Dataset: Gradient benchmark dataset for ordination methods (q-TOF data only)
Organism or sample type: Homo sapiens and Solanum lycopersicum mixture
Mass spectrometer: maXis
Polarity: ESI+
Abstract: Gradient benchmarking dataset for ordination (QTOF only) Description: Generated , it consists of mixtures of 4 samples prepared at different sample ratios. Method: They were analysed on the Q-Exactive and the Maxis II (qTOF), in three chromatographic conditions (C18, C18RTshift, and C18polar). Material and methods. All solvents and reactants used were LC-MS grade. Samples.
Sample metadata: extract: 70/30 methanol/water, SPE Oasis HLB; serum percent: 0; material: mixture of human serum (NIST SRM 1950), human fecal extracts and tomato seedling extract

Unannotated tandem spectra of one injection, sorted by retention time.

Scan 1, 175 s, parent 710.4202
585.3087(1.00)
586.3123(0.29)
708.3784(0.29)
460.2253(0.29)
293.1270(0.17)
587.3161(0.09)
584.2966(0.09)
399.1873(0.08)
111.0418(0.07)
459.2208(0.06)

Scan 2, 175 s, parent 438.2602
130.0636(1.00)
291.1748(0.26)
126.0927(0.20)
417.3600(0.18)
166.0848(0.13)
146.0955(0.09)
131.0681(0.08)
197.1354(0.08)
159.1253(0.08)
421.2420(0.07)

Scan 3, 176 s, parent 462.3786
273.2211(1.00)
165.0911(0.28)
413.3118(0.25)
140.1072(0.21)
161.1314(0.20)
430.3290(0.20)
255.2085(0.18)
412.3239(0.16)
274.2262(0.16)
414.3080(0.10)

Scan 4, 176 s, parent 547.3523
299.1759(1.00)
424.2599(0.85)
301.1916(0.72)
426.2754(0.61)
300.1809(0.38)
425.2644(0.16)
427.2806(0.11)
302.1943(0.10)
423.2508(0.09)
422.2436(0.06)

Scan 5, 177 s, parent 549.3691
301.1913(1.00)
424.2604(0.88)
426.2755(0.70)
300.1828(0.29)
425.2641(0.26)
299.1763(0.25)
427.2787(0.20)
302.1943(0.18)
166.0858(0.05)
136.1115(0.04)

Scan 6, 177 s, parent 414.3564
112.0755(1.00)
273.2224(0.46)
398.3440(0.37)
255.2105(0.36)
161.1339(0.27)
147.1150(0.22)
222.0508(0.20)
223.0487(0.20)
124.1129(0.17)
209.0390(0.16)

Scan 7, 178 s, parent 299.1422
107.0491(1.00)
133.0641(0.86)
145.0656(0.30)
245.0969(0.14)
105.0687(0.11)
263.1050(0.09)
248.0832(0.09)
108.0523(0.09)
159.0802(0.08)
146.0675(0.07)

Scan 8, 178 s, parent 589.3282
465.2240(1.00)
466.2344(0.96)
464.2194(0.70)
450.1987(0.27)
467.2343(0.22)
299.1346(0.19)
329.1441(0.15)
558.0136(0.12)
392.1921(0.10)
332.1079(0.10)

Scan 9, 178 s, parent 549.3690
300.1833(1.00)
299.1758(0.48)
425.2669(0.20)
301.1867(0.20)
424.2599(0.12)
426.2715(0.07)
302.1899(0.02)

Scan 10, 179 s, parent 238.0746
137.0144(1.00)
143.0725(0.80)
142.0659(0.53)
170.0606(0.28)
180.0375(0.28)
178.0439(0.24)
165.0118(0.23)
102.0444(0.23)
115.0540(0.23)
144.0743(0.19)

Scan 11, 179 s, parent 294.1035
149.0151(1.00)
220.0522(0.70)
151.0144(0.25)
185.0827(0.16)
222.0538(0.15)
221.0565(0.15)
150.0170(0.13)
192.0553(0.10)
177.0073(0.09)
202.0430(0.08)

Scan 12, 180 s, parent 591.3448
466.2346(1.00)
299.1397(0.38)
467.2376(0.32)
464.2189(0.09)
300.1438(0.07)
468.2434(0.06)
465.2228(0.05)
297.1243(0.03)
406.2159(0.03)
301.1532(0.02)
